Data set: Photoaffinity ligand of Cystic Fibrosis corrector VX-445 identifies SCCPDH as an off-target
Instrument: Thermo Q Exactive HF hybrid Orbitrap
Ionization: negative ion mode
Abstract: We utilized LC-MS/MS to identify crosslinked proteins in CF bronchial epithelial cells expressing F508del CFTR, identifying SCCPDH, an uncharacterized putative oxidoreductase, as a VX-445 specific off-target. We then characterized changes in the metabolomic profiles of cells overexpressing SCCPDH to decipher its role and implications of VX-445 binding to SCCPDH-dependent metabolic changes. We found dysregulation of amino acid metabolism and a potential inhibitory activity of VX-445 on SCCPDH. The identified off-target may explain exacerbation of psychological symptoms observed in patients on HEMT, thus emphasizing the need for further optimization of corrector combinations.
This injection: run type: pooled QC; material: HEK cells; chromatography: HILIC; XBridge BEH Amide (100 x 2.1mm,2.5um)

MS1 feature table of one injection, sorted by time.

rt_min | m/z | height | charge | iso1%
16.67 | 146.938 | 6.4e4 | - | -
16.67 | 146.965 | 6.3e4 | - | -
16.69 | 112.985 | 2.3e5 | - | -
16.69 | 180.973 | 7.5e4 | 1 | 5
16.70 | 146.938 | 6.0e4 | - | -
16.70 | 132.867 | 1.7e5 | - | -
16.70 | 90.010 | 5.6e4 | - | -
16.71 | 190.928 | 9.7e4 | - | -
16.71 | 78.959 | 8.9e4 | - | -
16.72 | 174.955 | 2.1e5 | - | -
16.72 | 109.040 | 4.2e4 | - | -
16.73 | 112.985 | 2.3e5 | - | -
16.73 | 180.973 | 7.2e4 | - | -
16.73 | 78.959 | 9.1e4 | - | -
16.73 | 106.041 | 8.6e4 | 1 | 6
16.73 | 107.025 | 5.9e4 | - | -
16.75 | 180.973 | 7.3e4 | - | -
16.75 | 146.938 | 6.0e4 | - | -
16.76 | 174.956 | 2.1e5 | - | -
16.76 | 112.985 | 2.1e5 | - | -
16.77 | 134.047 | 6.2e4 | - | -
16.77 | 95.025 | 3.6e4 | - | -
16.79 | 174.956 | 2.0e5 | - | -
16.79 | 132.867 | 1.7e5 | - | -
16.79 | 190.928 | 9.4e4 | 1 | 3
16.81 | 160.842 | 3.5e4 | - | -
16.82 | 174.956 | 2.1e5 | - | -
16.82 | 107.025 | 5.3e4 | - | -
16.82 | 146.965 | 6.4e4 | - | -
16.82 | 146.938 | 6.0e4 | - | -
16.83 | 116.928 | 3.9e4 | - | -
16.83 | 78.959 | 9.1e4 | - | -
16.85 | 162.838 | 4.2e4 | - | -
16.86 | 89.024 | 1.6e5 | - | -
16.86 | 180.973 | 7.8e4 | - | -
16.86 | 146.938 | 6.1e4 | - | -
16.86 | 132.867 | 1.7e5 | - | -
16.86 | 191.019 | 7.0e4 | - | -
16.87 | 174.956 | 2.1e5 | - | -
16.87 | 146.965 | 6.1e4 | - | -
16.87 | 90.010 | 5.5e4 | - | -
16.87 | 109.040 | 4.2e4 | - | -
16.88 | 116.928 | 3.7e4 | - | -
16.89 | 146.965 | 6.3e4 | - | -
16.91 | 90.010 | 5.4e4 | - | -
16.91 | 146.938 | 5.5e4 | - | -
16.92 | 190.928 | 9.8e4 | 1 | 4
16.92 | 104.025 | 4.9e4 | - | -
16.93 | 89.024 | 1.6e5 | - | -
16.93 | 78.959 | 8.9e4 | - | -
16.93 | 121.040 | 3.5e4 | - | -
16.94 | 146.965 | 6.0e4 | - | -
16.94 | 107.025 | 5.7e4 | - | -
16.96 | 146.965 | 5.9e4 | - | -
16.96 | 160.842 | 4.0e4 | - | -
16.97 | 112.985 | 2.3e5 | - | -
16.97 | 190.928 | 9.1e4 | - | -
16.97 | 146.938 | 6.0e4 | - | -
16.97 | 95.025 | 3.8e4 | - | -
16.97 | 178.977 | 2.8e4 | - | -
16.98 | 174.955 | 2.2e5 | - | -
16.98 | 190.928 | 8.9e4 | - | -
16.99 | 132.867 | 1.7e5 | - | -
17.00 | 78.959 | 9.0e4 | - | -
17.00 | 94.005 | 2.8e4 | - | -
17.02 | 106.041 | 8.8e4 | - | -
17.02 | 160.842 | 3.6e4 | - | -
17.02 | 91.030 | 3.4e4 | - | -
17.02 | 180.973 | 7.1e4 | - | -
17.04 | 89.024 | 1.5e5 | - | -
17.07 | 180.973 | 7.2e4 | - | -
17.07 | 95.025 | 3.6e4 | - | -
17.08 | 132.867 | 1.7e5 | - | -
17.08 | 89.024 | 1.5e5 | - | -
17.08 | 78.959 | 9.0e4 | - | -
17.08 | 90.010 | 6.2e4 | - | -
17.08 | 162.838 | 4.4e4 | - | -
17.09 | 146.938 | 6.1e4 | - | -
17.09 | 116.928 | 4.0e4 | - | -
17.09 | 146.965 | 6.7e4 | - | -
17.09 | 107.025 | 5.6e4 | - | -
17.10 | 190.928 | 9.4e4 | - | -
17.11 | 78.959 | 8.5e4 | - | -
17.11 | 109.040 | 5.0e4 | - | -
17.12 | 191.019 | 6.5e4 | - | -
17.12 | 146.965 | 6.7e4 | - | -
17.12 | 116.928 | 3.8e4 | - | -
17.14 | 106.041 | 9.3e4 | - | -
17.14 | 78.959 | 8.8e4 | - | -
17.14 | 180.973 | 7.0e4 | - | -
17.14 | 112.985 | 2.2e5 | - | -
17.14 | 89.024 | 1.6e5 | - | -
17.14 | 146.965 | 6.5e4 | - | -
17.15 | 134.046 | 5.8e4 | - | -
17.16 | 180.973 | 7.3e4 | - | -
17.16 | 109.040 | 4.6e4 | - | -
17.17 | 91.030 | 3.3e4 | - | -
17.18 | 112.985 | 2.3e5 | - | -
17.18 | 162.838 | 4.3e4 | - | -
17.19 | 146.938 | 5.8e4 | - | -
17.20 | 174.956 | 2.1e5 | - | -
17.20 | 78.959 | 8.6e4 | - | -
17.20 | 160.842 | 4.0e4 | - | -
17.21 | 132.867 | 1.7e5 | - | -
17.23 | 180.973 | 6.9e4 | - | -
17.23 | 112.985 | 2.3e5 | - | -
17.25 | 132.867 | 1.7e5 | - | -
17.25 | 89.024 | 1.6e5 | - | -
17.25 | 90.010 | 5.7e4 | - | -
17.26 | 162.838 | 4.7e4 | - | -
17.26 | 180.973 | 6.9e4 | - | -
17.29 | 190.928 | 9.2e4 | - | -
17.30 | 89.024 | 1.5e5 | - | -
17.30 | 132.867 | 1.7e5 | - | -
17.30 | 146.965 | 7.1e4 | - | -
17.30 | 107.025 | 5.9e4 | - | -
17.31 | 106.041 | 8.1e4 | - | -
17.32 | 78.959 | 9.0e4 | - | -
17.32 | 112.985 | 2.3e5 | - | -
17.32 | 89.024 | 1.6e5 | - | -
17.33 | 160.841 | 4.7e4 | - | -
17.34 | 78.959 | 8.6e4 | - | -
17.35 | 109.040 | 4.2e4 | - | -
17.35 | 112.985 | 2.2e5 | - | -
17.35 | 146.938 | 5.9e4 | - | -
17.35 | 162.838 | 4.6e4 | - | -
17.36 | 89.024 | 1.5e5 | - | -
17.37 | 95.025 | 3.6e4 | - | -
17.37 | 174.956 | 2.1e5 | - | -
17.37 | 146.938 | 5.9e4 | - | -
17.38 | 96.969 | 2.5e5 | - | -
17.39 | 146.938 | 6.0e4 | - | -
17.41 | 162.838 | 4.6e4 | - | -
17.41 | 180.973 | 6.4e4 | - | -
17.42 | 78.959 | 8.9e4 | - | -
17.42 | 146.965 | 6.6e4 | - | -
17.43 | 190.928 | 8.8e4 | - | -
17.43 | 109.040 | 4.4e4 | - | -
17.44 | 96.970 | 2.5e5 | - | -
17.44 | 146.938 | 5.9e4 | - | -
17.44 | 112.985 | 2.4e5 | - | -
17.44 | 104.025 | 4.6e4 | - | -
17.45 | 180.973 | 7.2e4 | - | -
17.45 | 162.838 | 4.9e4 | - | -
17.45 | 95.025 | 3.9e4 | - | -
17.46 | 132.867 | 1.8e5 | - | -
17.48 | 104.025 | 4.3e4 | - | -
17.48 | 78.959 | 8.4e4 | - | -
17.48 | 162.838 | 5.3e4 | - | -
17.49 | 106.041 | 5.7e4 | - | -
17.51 | 146.965 | 6.7e4 | - | -
17.53 | 190.928 | 9.0e4 | - | -
17.53 | 107.024 | 5.8e4 | - | -
17.54 | 90.010 | 6.2e4 | - | -
17.54 | 112.985 | 2.4e5 | - | -
17.55 | 121.040 | 3.8e4 | - | -
17.55 | 132.867 | 1.9e5 | - | -
17.55 | 89.024 | 1.7e5 | - | -
17.55 | 134.046 | 6.7e4 | 1 | 7
17.55 | 116.928 | 4.0e4 | - | -
17.56 | 107.025 | 5.6e4 | - | -
17.58 | 146.938 | 6.1e4 | - | -
17.61 | 190.928 | 9.1e4 | 1 | 5
17.61 | 146.938 | 5.8e4 | - | -
17.63 | 89.024 | 1.5e5 | - | -
17.63 | 162.838 | 4.6e4 | - | -
17.63 | 146.965 | 7.1e4 | - | -
17.63 | 180.973 | 6.3e4 | - | -
17.63 | 107.025 | 5.5e4 | - | -
17.63 | 132.867 | 1.7e5 | - | -
17.63 | 190.928 | 8.7e4 | - | -
17.63 | 78.959 | 8.1e4 | - | -
17.64 | 174.956 | 2.0e5 | - | -
17.64 | 116.928 | 4.0e4 | - | -
17.66 | 106.041 | 8.3e4 | 1 | 6
17.66 | 95.025 | 4.0e4 | - | -
17.66 | 91.030 | 3.7e4 | - | -
17.67 | 116.928 | 3.8e4 | - | -
17.68 | 78.959 | 8.5e4 | - | -
17.68 | 146.965 | 7.2e4 | - | -
17.68 | 146.938 | 5.9e4 | - | -
17.69 | 96.970 | 2.4e5 | - | -
17.69 | 112.985 | 2.3e5 | - | -
17.69 | 174.956 | 2.0e5 | - | -
17.69 | 190.928 | 8.9e4 | - | -
17.70 | 107.024 | 5.2e4 | - | -
17.70 | 146.965 | 7.0e4 | - | -
17.70 | 160.842 | 4.3e4 | - | -
17.70 | 146.938 | 5.8e4 | - | -
17.71 | 89.024 | 1.5e5 | - | -
17.72 | 107.025 | 5.5e4 | - | -
17.72 | 162.839 | 4.4e4 | - | -
17.72 | 116.928 | 4.3e4 | - | -
17.73 | 109.040 | 4.4e4 | - | -
17.74 | 107.025 | 5.8e4 | 1 | 7
17.74 | 190.928 | 9.6e4 | - | -
17.76 | 106.041 | 8.1e4 | - | -
17.77 | 78.959 | 8.8e4 | - | -
17.77 | 96.970 | 2.4e5 | - | -
17.77 | 112.985 | 2.4e5 | - | -
